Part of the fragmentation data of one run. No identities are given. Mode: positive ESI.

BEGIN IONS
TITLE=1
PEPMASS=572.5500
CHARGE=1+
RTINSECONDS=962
123.0334 7
134.9985 11
135.9818 10
148.9987 7
225.1479 45
226.1528 39
254.2279 19
255.2818 19
272.2396 98
273.2218 100
274.2091 12
328.2719 12
329.2635 18
497.4285 18
END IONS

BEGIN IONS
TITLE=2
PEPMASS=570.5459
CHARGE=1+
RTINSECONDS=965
123.1057 4
135.0236 10
136.9868 4
149.0803 6
158.1582 4
207.2391 6
225.1432 43
254.2913 24
271.2881 11
272.2761 100
273.1648 4
328.3099 15
496.5713 14
553.4542 5
END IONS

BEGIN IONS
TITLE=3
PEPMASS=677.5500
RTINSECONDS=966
184.0258 100
185.0402 31
186.0144 16
659.5116 15
END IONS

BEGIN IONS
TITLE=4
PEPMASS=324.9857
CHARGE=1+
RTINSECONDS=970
101.0492 16
109.1339 16
123.0135 13
163.0956 12
169.0900 17
177.0689 12
179.1451 12
195.0649 23
237.2195 29
247.0716 17
279.2377 12
289.2505 23
306.2658 48
307.2230 100
END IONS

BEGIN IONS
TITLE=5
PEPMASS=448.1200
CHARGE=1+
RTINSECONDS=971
147.0655 8
149.0449 33
150.0435 14
151.0416 15
227.0401 4
327.9840 8
341.0064 8
342.0181 28
343.0151 50
344.0155 100
360.0294 21
361.0262 32
362.0265 77
432.0874 5
END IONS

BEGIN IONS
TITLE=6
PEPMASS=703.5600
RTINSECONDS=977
183.9848 100
184.9705 30
185.9778 13
684.5519 3
685.4851 14
END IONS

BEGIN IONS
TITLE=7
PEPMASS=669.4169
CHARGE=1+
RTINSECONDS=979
335.2717 4
341.3516 4
407.2085 4
445.5215 4
522.4223 6
535.1962 6
544.4398 8
545.4221 8
555.3832 4
609.6229 5
611.2576 100
638.8881 8
651.5707 7
652.3755 3
END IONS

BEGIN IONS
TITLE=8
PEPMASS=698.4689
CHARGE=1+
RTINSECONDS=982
110.8590 6
129.9284 7
146.9817 24
226.1888 6
283.3339 6
301.7957 6
499.2392 82
514.4585 69
515.4629 100
547.3326 7
555.3024 57
591.9801 6
638.4530 16
639.4581 37
END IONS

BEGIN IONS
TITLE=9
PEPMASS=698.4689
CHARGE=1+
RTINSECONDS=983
367.1510 3
514.3996 3
515.5576 4
516.5004 4
517.4446 3
518.5078 6
573.5110 3
610.6356 8
611.3433 81
638.4033 65
639.4703 100
679.5555 4
680.4500 8
681.4985 11
END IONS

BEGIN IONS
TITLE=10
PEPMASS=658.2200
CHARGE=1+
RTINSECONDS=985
163.0604 7
165.0571 1
181.0709 1
237.0794 100
238.0800 31
239.0759 40
281.0513 1
311.0974 6
312.0991 2
313.0956 5
END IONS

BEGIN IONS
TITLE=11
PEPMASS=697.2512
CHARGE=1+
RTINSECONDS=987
306.2274 3
309.3189 5
353.3414 3
395.1906 3
516.5410 34
517.5849 25
534.4414 13
535.5002 6
598.5707 4
638.4192 100
640.4136 4
667.1582 6
672.0378 4
678.8525 7
END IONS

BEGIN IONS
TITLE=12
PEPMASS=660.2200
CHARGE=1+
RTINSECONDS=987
163.0604 8
164.0598 2
165.0569 4
184.0745 2
237.0794 90
238.0799 49
239.0760 100
240.0770 24
241.0719 12
311.0967 4
312.1009 3
313.0956 7
314.0969 2
315.0933 3
END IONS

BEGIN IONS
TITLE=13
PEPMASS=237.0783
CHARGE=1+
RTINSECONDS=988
104.9309 2
138.0239 4
154.9915 5
159.0207 6
171.0828 4
177.1247 15
179.1778 16
195.2128 5
205.0453 4
207.0461 3
217.9254 13
219.1922 100
220.1301 36
223.1038 15
END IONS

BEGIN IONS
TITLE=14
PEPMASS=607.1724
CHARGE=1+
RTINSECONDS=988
147.0658 4
149.0448 21
163.0605 100
181.0711 19
207.0323 6
221.0844 12
225.0430 19
237.0794 61
281.0511 32
299.0617 21
311.0980 25
341.0177 7
359.0289 5
385.1167 4
END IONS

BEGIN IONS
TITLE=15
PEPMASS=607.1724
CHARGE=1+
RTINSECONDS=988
132.9635 9
148.9356 5
163.0244 79
181.1652 4
207.0503 5
223.0138 2
237.0676 100
281.0610 5
311.1041 81
355.0800 5
385.1044 73
429.0666 5
503.1311 3
551.2499 2
END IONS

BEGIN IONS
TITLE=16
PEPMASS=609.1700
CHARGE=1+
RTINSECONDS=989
149.0447 20
163.0604 100
165.0571 22
181.0709 17
225.0426 15
237.0795 43
238.0797 15
239.0760 20
281.0507 15
283.0482 15
299.0627 12
301.0594 10
311.0982 14
313.0953 11
END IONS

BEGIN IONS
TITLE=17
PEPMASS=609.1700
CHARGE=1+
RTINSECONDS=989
149.1005 7
163.0316 100
163.9873 33
164.9920 25
181.0789 8
237.0606 98
238.0580 32
239.0389 46
311.0832 69
312.0990 41
313.1039 61
385.1734 41
386.1902 32
387.1113 61
END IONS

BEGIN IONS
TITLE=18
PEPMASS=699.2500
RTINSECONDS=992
176.9780 9
193.0107 12
229.0863 13
355.0600 11
495.1830 17
517.5262 32
551.4125 9
638.9365 77
639.6362 100
640.4222 100
651.0972 11
664.3876 12
681.1993 25
682.3438 9
END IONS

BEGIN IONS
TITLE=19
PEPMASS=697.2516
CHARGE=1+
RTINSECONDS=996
423.3332 2
443.0336 3
514.4445 4
516.5134 7
517.4838 5
534.3857 3
535.4923 4
573.5563 2
598.4553 3
638.4252 100
678.5045 3
679.4827 12
680.4656 7
688.1499 3
END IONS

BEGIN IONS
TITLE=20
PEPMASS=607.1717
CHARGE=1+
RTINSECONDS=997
132.9432 7
148.8602 4
162.9587 89
180.9104 6
237.0139 100
281.1021 6
311.0529 79
385.0327 75
429.0519 4
495.2593 4
503.0971 4
551.3572 23
561.5560 4
589.5149 11
END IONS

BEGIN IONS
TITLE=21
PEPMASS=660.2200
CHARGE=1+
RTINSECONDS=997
154.1042 3
163.0607 4
237.0795 90
238.0800 50
239.0761 100
240.0777 21
241.0726 11
262.2620 2
281.0539 2
311.0992 5
313.0945 6
395.1344 2
501.4837 5
572.6023 3
END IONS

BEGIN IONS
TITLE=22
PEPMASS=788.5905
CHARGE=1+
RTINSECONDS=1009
104.1068 2
121.0071 2
125.0006 2
125.9891 2
184.0732 100
195.7776 2
215.9912 2
233.9642 2
539.7584 2
543.6364 2
572.2399 2
591.3663 2
670.3329 2
674.8604 2
END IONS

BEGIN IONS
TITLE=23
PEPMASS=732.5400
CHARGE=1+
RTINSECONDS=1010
183.9597 100
184.9719 25
185.9544 10
591.4215 2
END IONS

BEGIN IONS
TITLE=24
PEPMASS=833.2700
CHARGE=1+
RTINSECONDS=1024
184.0919 59
355.2479 45
356.2018 18
563.5813 20
636.1698 25
680.4878 27
687.7101 24
690.9720 22
772.7581 21
773.6514 100
774.5906 52
814.5875 19
815.6752 52
816.7495 32
END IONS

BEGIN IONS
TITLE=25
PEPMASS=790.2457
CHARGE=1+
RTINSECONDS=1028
146.9816 6
149.0443 5
184.0732 100
223.0635 5
237.0795 23
266.9995 4
281.0513 13
285.0095 7
299.0607 9
341.0175 17
355.0699 35
359.0282 12
607.4689 8
731.4407 4
END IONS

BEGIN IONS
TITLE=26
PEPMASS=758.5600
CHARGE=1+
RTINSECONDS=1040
184.0337 100
185.0410 26
186.0224 10
END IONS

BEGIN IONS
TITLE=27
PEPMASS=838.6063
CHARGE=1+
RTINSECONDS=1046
500.3492 1
502.3326 2
528.3323 1
582.3454 2
584.3591 1
653.4910 100
753.4986 2
778.4578 22
779.4691 3
780.5577 12
802.5617 1
820.5641 2
END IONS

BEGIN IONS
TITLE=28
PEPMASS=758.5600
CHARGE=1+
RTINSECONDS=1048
184.0485 100
185.0107 27
186.0228 10
497.4199 1
END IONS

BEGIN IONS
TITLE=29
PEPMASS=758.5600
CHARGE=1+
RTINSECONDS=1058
184.0319 100
185.0481 27
186.0500 12
END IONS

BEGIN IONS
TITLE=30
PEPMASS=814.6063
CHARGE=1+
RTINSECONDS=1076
93.0694 4
95.0853 11
107.0857 3
109.1012 4
163.1482 5
184.0731 92
267.2679 5
289.2499 4
341.3049 9
376.2850 3
502.3189 3
629.5505 100
796.5674 4
797.5706 3
END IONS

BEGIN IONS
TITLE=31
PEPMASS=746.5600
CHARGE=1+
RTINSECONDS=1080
184.0184 100
185.0266 28
186.0252 8
362.2098 7
385.3138 3
621.4848 2
622.4653 11
728.5539 2
729.4863 1
END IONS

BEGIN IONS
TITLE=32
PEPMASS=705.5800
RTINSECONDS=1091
124.9997 3
184.0731 100
185.0768 27
186.0775 11
END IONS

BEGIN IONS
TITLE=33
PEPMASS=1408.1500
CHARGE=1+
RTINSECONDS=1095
367.1146 2
685.5095 2
686.5763 3
703.4987 92
704.4963 100
705.4814 22
717.5171 4
718.6257 5
719.5543 1
886.5066 56
887.5498 81
888.5388 19
END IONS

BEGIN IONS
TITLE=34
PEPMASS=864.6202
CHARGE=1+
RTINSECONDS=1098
520.4690 7
521.4959 14
522.5478 15
539.4433 2
540.4653 2
679.3510 2
684.5654 2
703.5506 7
704.6472 2
733.3514 4
805.3018 2
806.4690 100
846.5296 77
847.3599 2
END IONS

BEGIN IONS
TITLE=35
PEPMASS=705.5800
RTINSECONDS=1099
124.9998 2
184.0733 100
185.0769 26
186.0777 11
END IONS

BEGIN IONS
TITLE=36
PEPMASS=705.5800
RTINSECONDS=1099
184.0458 100
185.0202 28
186.0213 14
686.5497 5
687.6184 14
END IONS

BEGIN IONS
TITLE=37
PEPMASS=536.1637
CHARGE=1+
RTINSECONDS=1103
147.0657 15
149.0449 48
167.0555 6
221.0844 14
223.0639 10
239.0952 4
281.0513 100
299.0618 68
326.9659 13
341.0178 16
344.9767 16
359.0288 10
415.0370 55
503.1074 3
END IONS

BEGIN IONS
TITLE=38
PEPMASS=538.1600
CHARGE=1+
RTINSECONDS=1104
281.0068 9
282.0058 5
282.9982 12
298.8965 3
300.0515 1
300.9958 3
504.0487 2
505.0310 41
519.5496 1
521.0013 100
END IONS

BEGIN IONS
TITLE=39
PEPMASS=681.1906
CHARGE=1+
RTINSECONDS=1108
163.0350 12
207.0681 7
223.0590 2
237.0716 100
237.9231 1
280.9940 2
311.0826 12
355.1344 3
385.1248 11
429.1915 3
459.0493 11
503.1519 1
625.4473 1
663.5488 2
END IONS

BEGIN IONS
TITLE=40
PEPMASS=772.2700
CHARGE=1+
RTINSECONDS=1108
184.0776 100
185.0728 17
186.1100 3
388.3152 2
644.0332 1
647.6069 2
711.4197 2
712.4831 10
713.4801 5
754.6790 1
END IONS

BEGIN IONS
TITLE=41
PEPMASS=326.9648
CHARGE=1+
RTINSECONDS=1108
133.0326 100
155.0160 20
178.0347 23
221.1668 49
249.1946 44
251.0441 42
253.1927 24
265.3039 82
271.1794 17
280.7984 79
285.0870 28
294.9449 34
308.1309 50
309.3012 68
END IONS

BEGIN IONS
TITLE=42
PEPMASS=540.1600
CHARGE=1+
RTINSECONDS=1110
149.0448 63
151.0417 43
281.0515 26
282.0515 27
283.0484 100
284.0490 32
285.0462 43
299.0617 20
301.0591 77
302.0597 25
303.0562 30
417.0339 23
418.0352 25
419.0326 70
END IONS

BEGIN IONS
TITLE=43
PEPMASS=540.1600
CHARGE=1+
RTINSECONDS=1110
281.0249 3
282.0293 3
282.9857 12
284.0559 5
285.0514 6
300.1316 1
301.0714 3
302.0551 1
303.0142 1
505.9721 3
507.0401 43
521.3970 1
523.0029 100
END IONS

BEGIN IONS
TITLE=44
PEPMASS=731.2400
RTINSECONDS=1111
163.0606 2
184.0732 68
185.0772 9
237.0793 100
238.0799 41
311.0978 5
312.0981 5
END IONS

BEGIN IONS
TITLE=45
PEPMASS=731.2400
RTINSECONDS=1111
183.9988 26
185.0217 3
236.9895 13
238.0529 6
311.1068 1
385.1171 1
681.3422 13
682.1236 100
712.5127 2
713.5506 2
END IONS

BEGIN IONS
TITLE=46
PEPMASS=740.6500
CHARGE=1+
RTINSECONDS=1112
184.0145 100
185.0280 25
186.0261 8
500.3308 2
599.4668 9
681.4922 3
710.7438 3
722.6225 15
END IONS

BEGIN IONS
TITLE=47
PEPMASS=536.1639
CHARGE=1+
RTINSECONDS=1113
147.0656 16
149.0448 49
167.0556 5
221.0843 14
223.0638 11
225.0430 4
239.0951 4
281.0512 100
299.0616 69
326.9658 13
341.0177 16
344.9765 16
359.0286 10
415.0369 52
END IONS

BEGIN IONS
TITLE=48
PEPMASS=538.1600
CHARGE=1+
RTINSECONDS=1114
281.0812 10
282.1717 6
283.1933 13
299.0321 2
301.1238 3
416.8738 2
504.1589 3
505.0917 44
519.1100 1
520.0806 6
521.0869 100
END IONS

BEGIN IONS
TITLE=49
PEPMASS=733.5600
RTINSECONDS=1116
183.9792 100
185.0025 13
684.0618 11
END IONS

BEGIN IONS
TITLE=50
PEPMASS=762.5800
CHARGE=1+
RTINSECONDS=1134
124.9998 4
127.0043 2
184.0733 100
185.0770 44
186.0777 47
187.0813 10
188.0835 2
END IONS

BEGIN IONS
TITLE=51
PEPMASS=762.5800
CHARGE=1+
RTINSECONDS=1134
184.0281 100
185.0395 55
186.0399 53
187.0264 14
188.0123 3
498.3484 2
504.3885 1
END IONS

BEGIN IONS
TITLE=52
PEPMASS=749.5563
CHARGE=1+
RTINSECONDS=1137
184.0301 11
201.1838 8
359.3292 51
360.3317 21
381.3907 10
389.2659 74
390.3448 100
391.3783 48
503.7059 5
609.0823 32
621.4725 16
637.4598 8
705.6256 10
731.6403 58
END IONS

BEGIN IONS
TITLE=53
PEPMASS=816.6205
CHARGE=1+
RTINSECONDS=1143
184.1281 6
478.4382 2
502.4128 2
504.2635 9
505.3474 2
602.3707 2
631.5986 25
675.2950 16
688.8832 2
757.5513 10
758.5757 100
782.6821 2
798.7023 3
799.6726 3
END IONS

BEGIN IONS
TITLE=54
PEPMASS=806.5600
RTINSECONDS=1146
146.9818 53
184.0733 13
465.2373 3
467.2547 1
502.3300 1
524.3120 1
601.5194 29
623.5012 100
747.4934 63
806.5668 40
END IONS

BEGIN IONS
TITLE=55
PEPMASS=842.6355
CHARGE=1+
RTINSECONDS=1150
146.9819 30
159.8081 3
184.0733 100
264.2938 3
327.3135 3
362.3870 3
445.2228 3
458.0960 3
471.7302 4
539.7552 3
637.5119 10
659.5013 61
768.8404 3
783.4926 8
END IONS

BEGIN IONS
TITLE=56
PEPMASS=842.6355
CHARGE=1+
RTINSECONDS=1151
184.0148 3
503.4538 1
657.5260 5
659.5380 17
780.5571 1
783.4368 100
784.6160 53
END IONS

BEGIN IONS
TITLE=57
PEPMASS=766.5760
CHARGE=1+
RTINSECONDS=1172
184.0451 100
184.8949 3
480.3507 3
526.3109 12
625.4904 32
END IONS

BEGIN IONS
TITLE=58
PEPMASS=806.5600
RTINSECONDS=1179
146.9818 41
184.0733 15
185.0768 1
491.2538 2
601.5197 23
623.5013 100
747.4934 61
806.5666 37
END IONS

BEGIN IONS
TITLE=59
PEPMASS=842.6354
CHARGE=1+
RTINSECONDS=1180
184.0567 5
458.3618 4
550.4753 2
657.6924 12
701.1759 5
714.0301 2
782.7717 12
783.5687 55
784.5989 100
785.4193 2
789.5812 4
796.6351 2
810.3915 4
824.7085 6
END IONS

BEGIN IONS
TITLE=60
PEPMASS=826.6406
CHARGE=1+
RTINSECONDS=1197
184.0168 12
462.3156 13
464.2312 21
490.4769 6
570.3776 8
603.4734 32
685.3493 11
729.2367 9
766.6196 6
767.4216 100
768.4442 52
794.6602 13
797.3940 8
808.4875 18
END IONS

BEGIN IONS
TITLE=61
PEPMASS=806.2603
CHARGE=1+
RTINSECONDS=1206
146.9816 1
163.0604 3
184.0734 4
207.0687 2
223.0636 3
237.0794 100
238.0799 28
239.0759 26
311.0978 6
312.0993 2
313.0956 3
623.5002 3
END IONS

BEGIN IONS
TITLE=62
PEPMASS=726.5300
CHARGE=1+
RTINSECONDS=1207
267.2965 3
268.2761 1
270.3374 1
361.2859 17
362.2822 33
363.2921 18
364.2825 77
365.2821 100
366.2506 44
585.6305 2
707.4879 10
708.5024 26
END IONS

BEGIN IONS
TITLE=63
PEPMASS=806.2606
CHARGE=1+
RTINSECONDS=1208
146.9822 3
163.0605 3
184.0731 36
223.0636 3
224.0655 2
237.0792 100
238.0799 47
239.0757 65
240.0765 13
241.0718 6
311.0971 4
312.0994 4
313.0957 5
624.5063 4
END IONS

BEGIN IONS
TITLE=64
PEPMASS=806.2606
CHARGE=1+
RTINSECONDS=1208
184.0109 3
237.0374 11
238.0609 6
239.0724 10
240.0096 2
313.0869 1
461.1296 1
537.2271 2
624.5873 2
748.4105 12
749.5162 2
757.1860 4
758.5760 28
759.1978 100
END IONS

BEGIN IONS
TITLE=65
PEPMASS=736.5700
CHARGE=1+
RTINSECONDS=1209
124.9997 3
184.0732 100
185.0767 25
186.0775 11
END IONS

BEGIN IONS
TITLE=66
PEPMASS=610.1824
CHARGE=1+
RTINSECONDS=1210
147.0657 5
149.0449 14
221.0844 32
239.0952 9
266.9991 10
281.0513 21
285.0098 21
299.0617 14
326.9662 3
344.9768 4
355.0700 100
400.9846 16
415.0370 11
418.9952 4
END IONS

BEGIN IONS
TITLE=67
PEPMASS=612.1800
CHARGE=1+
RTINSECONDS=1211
149.0448 24
221.0843 37
222.0849 12
223.0807 15
281.0511 19
283.0484 13
285.0096 21
287.0066 15
299.0615 13
355.0699 69
356.0704 51
357.0675 100
402.9824 19
417.0348 15
END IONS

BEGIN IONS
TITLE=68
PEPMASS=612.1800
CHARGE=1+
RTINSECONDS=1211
221.1476 5
223.0906 2
281.0546 4
282.0609 3
283.0468 4
355.0494 71
356.0651 55
357.0409 100
371.0873 3
372.0800 3
373.1420 5
578.0789 2
579.0610 8
595.1144 3
END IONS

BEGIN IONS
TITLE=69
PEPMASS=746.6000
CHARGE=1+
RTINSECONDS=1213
184.0221 100
184.9932 27
185.9930 8
386.1483 4
463.2188 2
481.1755 3
605.4752 11
623.4172 6
703.4108 64
END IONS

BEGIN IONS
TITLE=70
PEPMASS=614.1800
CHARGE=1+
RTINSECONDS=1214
222.1683 2
223.1543 5
281.0938 2
283.1306 6
355.0535 19
356.0868 28
357.0940 100
358.0730 43
359.0557 71
373.1524 5
374.1304 2
375.1252 4
581.1666 10
597.1858 5
END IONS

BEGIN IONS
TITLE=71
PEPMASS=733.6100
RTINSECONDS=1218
124.9996 2
184.0732 100
185.0768 27
186.0777 11
END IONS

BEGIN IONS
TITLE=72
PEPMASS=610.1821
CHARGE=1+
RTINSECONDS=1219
147.0656 4
149.0448 15
221.0843 32
239.0950 9
266.9990 11
281.0511 20
285.0096 21
299.0615 13
344.9765 3
355.0698 100
400.9846 15
415.0369 12
418.9952 4
489.0562 2
END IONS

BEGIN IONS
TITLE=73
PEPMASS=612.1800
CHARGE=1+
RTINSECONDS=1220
149.0446 19
221.0843 35
223.0805 15
239.0947 11
281.0511 20
283.0482 13
285.0090 16
287.0071 10
299.0614 10
355.0698 61
356.0702 35
357.0673 100
402.9811 16
417.0332 14
END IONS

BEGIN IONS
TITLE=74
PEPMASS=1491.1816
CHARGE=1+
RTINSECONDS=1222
713.7128 2
731.5343 56
745.5970 3
760.5278 87
774.6146 9
863.6527 2
884.6061 1
914.6744 2
943.5400 100
944.5862 1
END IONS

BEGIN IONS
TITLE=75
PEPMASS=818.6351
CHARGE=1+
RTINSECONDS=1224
184.0594 28
504.3469 4
505.2905 2
577.4000 2
653.9581 1
677.2382 3
758.4575 2
759.4231 24
760.4731 100
801.5712 2
END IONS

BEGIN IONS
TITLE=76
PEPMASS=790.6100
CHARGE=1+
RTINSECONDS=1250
124.9997 4
127.0039 1
184.0733 100
185.0769 43
186.0776 43
187.0812 10
188.0818 2
790.6154 1
END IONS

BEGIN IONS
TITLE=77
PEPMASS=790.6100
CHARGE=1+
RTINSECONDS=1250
183.9771 100
184.9898 43
185.9904 35
186.9722 7
187.9932 1
506.3357 1
526.4138 2
527.2446 1
END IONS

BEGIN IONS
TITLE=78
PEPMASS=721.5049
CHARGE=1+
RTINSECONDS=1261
118.9790 4
184.0732 100
185.0764 13
199.2134 4
280.3002 20
281.3017 5
294.7289 5
374.4464 4
412.9161 5
482.0875 4
538.1973 4
545.4376 5
END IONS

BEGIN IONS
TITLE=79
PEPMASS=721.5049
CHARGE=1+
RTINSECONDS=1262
184.0032 100
185.0038 11
281.3044 11
530.4519 8
580.1916 9
596.5178 7
597.5047 12
656.8304 9
661.4611 11
663.4477 13
665.3188 9
700.4995 10
703.6646 9
721.4994 18
END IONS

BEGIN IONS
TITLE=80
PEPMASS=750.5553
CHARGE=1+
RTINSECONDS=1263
95.0852 2
124.9997 3
146.9818 19
184.0732 100
185.0768 21
186.0777 9
359.2616 3
361.2739 4
387.2889 5
551.3300 2
603.5331 2
604.5392 6
625.5085 4
626.5179 7
END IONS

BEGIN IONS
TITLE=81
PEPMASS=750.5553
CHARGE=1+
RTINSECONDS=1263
184.0071 55
185.0619 11
361.3159 9
364.2295 22
387.2138 10
390.2149 44
392.2065 18
609.4538 5
625.4752 67
626.4622 100
663.4329 9
706.4753 8
707.5339 9
732.5659 13
END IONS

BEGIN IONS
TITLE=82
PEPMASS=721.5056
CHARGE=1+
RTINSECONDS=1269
124.9998 2
184.0731 100
185.0768 27
186.0775 15
482.3423 1
END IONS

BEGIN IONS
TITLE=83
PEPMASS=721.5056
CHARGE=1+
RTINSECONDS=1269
183.9792 100
184.9708 32
186.0522 11
478.4378 1
479.2634 5
480.3394 6
481.2998 4
482.4789 2
575.5927 2
596.5316 3
597.5155 7
618.6374 1
661.4432 2
704.3911 1
END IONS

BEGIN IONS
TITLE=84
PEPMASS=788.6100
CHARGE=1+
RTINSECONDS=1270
183.9730 100
184.9679 20
186.0130 5
439.2014 1
504.2024 2
525.3965 1
745.3623 1
END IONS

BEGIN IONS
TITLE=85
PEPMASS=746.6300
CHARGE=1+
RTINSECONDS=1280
183.9772 100
184.9650 14
186.0752 2
505.3485 1
506.3824 1
603.4380 2
604.4434 3
605.4519 26
728.5428 7
END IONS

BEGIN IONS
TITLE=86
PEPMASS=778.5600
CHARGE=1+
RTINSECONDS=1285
183.9861 2
385.2106 21
386.2446 34
387.2891 21
389.2694 14
390.2288 31
392.2493 73
393.2467 100
394.2363 46
637.5004 8
653.4835 6
654.5892 3
759.5134 10
760.5759 33
END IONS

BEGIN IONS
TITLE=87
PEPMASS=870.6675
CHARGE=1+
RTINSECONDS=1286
308.0318 1
490.4062 2
528.3324 2
574.4708 1
685.5937 5
688.5676 2
796.7716 2
811.6631 16
812.5959 100
824.5336 2
840.5217 2
851.7676 1
852.7026 2
870.6564 24
END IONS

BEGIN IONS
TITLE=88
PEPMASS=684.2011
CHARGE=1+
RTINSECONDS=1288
149.0449 29
207.0323 10
221.0844 47
225.0429 27
239.0950 14
266.9989 10
281.0512 20
285.0097 17
299.0617 12
341.0177 100
355.0701 68
359.0286 69
400.9845 17
429.0885 42
END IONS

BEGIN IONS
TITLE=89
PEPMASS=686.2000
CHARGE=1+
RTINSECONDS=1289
149.0449 44
221.0844 61
225.0431 40
341.0177 99
342.0179 51
343.0154 100
355.0700 58
356.0712 27
357.0679 68
359.0288 67
360.0288 38
361.0261 67
429.0881 26
431.0866 56
END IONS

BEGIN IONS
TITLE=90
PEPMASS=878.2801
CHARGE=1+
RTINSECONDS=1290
207.0282 1
237.0409 22
311.0860 3
355.0287 1
371.0255 1
385.0621 1
429.0594 1
459.0428 1
533.0695 2
607.1068 7
828.2266 12
829.1628 100
END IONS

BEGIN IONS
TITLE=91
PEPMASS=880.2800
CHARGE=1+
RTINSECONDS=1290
149.0454 1
163.0603 4
207.0676 2
221.0841 1
223.0638 4
224.0635 1
237.0793 100
238.0799 26
239.0757 23
281.0504 2
311.0983 5
312.0987 2
313.0956 3
END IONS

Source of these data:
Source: Homo sapiens
Instrument: LTQ Velos ETD
Method: LC-MS/MS lipidomics, positive mode
Clinical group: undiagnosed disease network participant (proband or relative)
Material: blood plasma
Project: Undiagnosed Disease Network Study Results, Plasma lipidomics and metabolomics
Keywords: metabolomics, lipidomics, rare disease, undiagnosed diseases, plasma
